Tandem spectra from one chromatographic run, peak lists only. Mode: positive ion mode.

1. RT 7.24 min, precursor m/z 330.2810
{"mz_array": [330.277,314.248,315.254,244.164,328.267,128.051,192.147,312.188,240.265,273.228], "intensity_array": [100,26,12,6,5,4,4,4,3,3]}

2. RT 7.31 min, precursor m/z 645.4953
{"mz_array": [645.490,260.165,90.972,226.066,382.335,122.098,211.094,371.213,229.075,257.252], "intensity_array": [100,27,13,12,11,11,11,11,10,9]}

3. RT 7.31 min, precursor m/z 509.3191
{"mz_array": [130.158,465.310,97.102,449.459,468.361,506.427,330.123,168.163,172.112,420.444], "intensity_array": [100,90,83,81,81,76,73,71,71,71]}

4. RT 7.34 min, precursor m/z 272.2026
{"mz_array": [272.201,270.183,159.067,184.073,185.084,172.077,173.085,186.085,160.071,158.061], "intensity_array": [100,44,36,19,17,16,9,9,6,5]}

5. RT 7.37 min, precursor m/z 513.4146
{"mz_array": [513.414,172.112,511.386,260.164,510.439,461.403,471.101,161.105,197.064,270.022], "intensity_array": [100,22,22,17,17,12,11,11,11,11]}

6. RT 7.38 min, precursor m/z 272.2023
{"mz_array": [272.199,270.183,159.069,184.074,185.083,172.078,198.086,175.061,173.081,200.109], "intensity_array": [100,33,25,19,18,17,9,8,4,3]}

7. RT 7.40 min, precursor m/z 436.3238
{"mz_array": [436.322,380.258,420.289,351.217,421.291,406.269,381.258,365.238,364.223,324.194], "intensity_array": [100,11,3,2,2,2,2,1,1,1]}

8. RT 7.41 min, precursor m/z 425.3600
{"mz_array": [423.325,407.282,393.280,377.256,392.264,408.297,361.212,365.244,394.286,217.194], "intensity_array": [100,8,5,4,3,3,3,3,3,2]}

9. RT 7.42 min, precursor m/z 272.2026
{"mz_array": [272.203,159.068,172.077,270.188,184.073,185.086,173.077,186.086,160.071,222.097], "intensity_array": [100,40,30,26,25,15,9,8,5,5]}

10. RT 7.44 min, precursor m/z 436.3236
{"mz_array": [436.320,351.203,380.259,381.265,421.302,337.190,350.200,407.862,420.293,336.372], "intensity_array": [100,6,6,4,4,4,3,3,3,2]}

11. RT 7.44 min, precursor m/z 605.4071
{"mz_array": [605.402,225.079,207.064,493.282,602.447,603.425,545.375,433.242,189.057,563.251], "intensity_array": [100,50,28,20,17,15,15,12,11,10]}

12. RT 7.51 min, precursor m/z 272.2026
{"mz_array": [272.200,159.065,270.187,184.074,185.079,172.074,160.072,186.090,175.064,114.044], "intensity_array": [100,42,19,18,13,13,9,9,5,4]}

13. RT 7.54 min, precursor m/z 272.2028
{"mz_array": [272.200,159.068,270.183,172.072,184.076,185.081,168.081,160.070,186.053,254.195], "intensity_array": [100,41,37,22,19,12,7,5,4,4]}

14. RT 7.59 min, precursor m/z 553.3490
{"mz_array": [550.630,497.278,551.633,498.282,298.347,441.218,286.184,299.358,499.288,514.409], "intensity_array": [100,61,53,30,22,10,7,7,7,7]}

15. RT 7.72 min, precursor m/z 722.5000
{"mz_array": [607.383,495.261,551.324,685.434,663.440,439.201,496.267,608.391,552.333,383.135], "intensity_array": [100,93,88,51,39,37,35,35,30,21]}

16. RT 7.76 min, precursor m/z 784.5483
{"mz_array": [122.096,124.082,123.095,495.259,607.371,363.149,663.464,229.161,551.336,552.339], "intensity_array": [100,11,11,3,3,3,2,2,2,2]}

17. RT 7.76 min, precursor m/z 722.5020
{"mz_array": [495.257,685.424,551.325,607.384,664.466,439.201,552.317,663.442,686.423,440.197], "intensity_array": [100,95,91,67,30,29,25,24,17,15]}

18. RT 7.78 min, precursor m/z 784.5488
{"mz_array": [122.095,123.098,551.327,125.088,607.377,663.450,495.254,608.414,454.770,124.092], "intensity_array": [100,25,11,7,6,6,5,5,4,4]}

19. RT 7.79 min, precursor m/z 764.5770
{"mz_array": [102.127,607.388,725.365,495.242,663.416,552.326,709.333,439.206,726.367], "intensity_array": [100,23,17,11,8,7,7,6,5]}

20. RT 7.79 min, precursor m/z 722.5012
{"mz_array": [685.436,495.263,551.318,439.199,607.390,663.454,440.206,383.134,552.318,608.400], "intensity_array": [100,78,60,50,46,27,20,16,15,14]}

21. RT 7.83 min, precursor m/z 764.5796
{"mz_array": [102.128,495.261,725.353,551.321,666.443,437.285,439.220,497.274,607.374,103.132], "intensity_array": [100,12,11,10,8,8,6,5,5,5]}

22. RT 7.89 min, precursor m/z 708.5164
{"mz_array": [607.383,551.326,495.261,439.200,496.269,667.233,663.452,608.393,552.328,664.446], "intensity_array": [100,88,67,55,45,40,28,27,24,19]}

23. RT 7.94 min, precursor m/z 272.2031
{"mz_array": [272.202,159.067,270.184,185.082,186.094,184.075,172.080,173.083,174.085,268.234], "intensity_array": [100,53,29,24,23,17,13,10,7,7]}

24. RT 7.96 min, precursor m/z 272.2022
{"mz_array": [272.202,159.068,184.071,270.183,185.084,175.058,172.075,186.089,158.061,189.084], "intensity_array": [100,46,27,24,21,16,11,10,7,7]}

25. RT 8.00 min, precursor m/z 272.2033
{"mz_array": [272.201,159.068,184.073,270.180,172.075,185.093,147.064,186.096,199.090,173.076], "intensity_array": [100,24,23,19,16,7,6,5,5,5]}

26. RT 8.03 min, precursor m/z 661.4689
{"mz_array": [225.071,549.334,601.445,550.330,490.303,658.467,161.056,602.442,227.072,561.326], "intensity_array": [100,25,22,20,19,18,15,14,13,13]}

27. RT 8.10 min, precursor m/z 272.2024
{"mz_array": [272.200,184.072,185.084,159.066,270.186,172.072,199.099,186.089,158.174,168.072], "intensity_array": [100,39,37,35,22,19,15,12,8,8]}

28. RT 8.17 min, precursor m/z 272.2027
{"mz_array": [172.071,185.081,270.184,184.079,159.066,186.058,173.074,167.065,188.060,160.082], "intensity_array": [100,88,66,64,47,43,32,24,23,21]}

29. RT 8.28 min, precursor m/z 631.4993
{"mz_array": [530.376,474.309,418.256,586.439,475.313,587.440,362.187,419.240,363.190,532.388], "intensity_array": [100,95,57,44,29,26,22,18,16,15]}

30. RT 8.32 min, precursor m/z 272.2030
{"mz_array": [272.201,270.186,159.067,172.074,184.073,185.080,158.054,144.043,175.064,146.062], "intensity_array": [100,34,31,20,17,10,8,7,7,6]}

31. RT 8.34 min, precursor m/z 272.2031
{"mz_array": [272.201,184.076,159.069,270.185,185.085,172.075,77.039,186.094,198.090,174.091], "intensity_array": [100,39,39,34,19,14,8,8,8,7]}

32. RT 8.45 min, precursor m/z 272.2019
{"mz_array": [272.201,270.186,184.077,159.067,172.076,185.083,198.095,173.080,160.066,186.088], "intensity_array": [100,51,42,28,25,23,8,7,6,6]}

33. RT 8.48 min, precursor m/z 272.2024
{"mz_array": [272.201,159.069,270.185,172.076,185.082,184.076,160.072,146.062,158.059,228.141], "intensity_array": [100,45,44,38,25,20,14,11,7,6]}

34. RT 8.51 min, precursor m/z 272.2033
{"mz_array": [272.201,159.068,184.077,185.083,172.076,270.185,175.062,160.075,186.083,173.085], "intensity_array": [100,68,55,47,43,43,22,20,11,8]}

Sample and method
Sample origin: Pseudomonas aeruginosa
Instrument: microTOF LC
Sample: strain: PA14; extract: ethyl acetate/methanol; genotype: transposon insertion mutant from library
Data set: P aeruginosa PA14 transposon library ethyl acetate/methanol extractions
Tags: proteomics
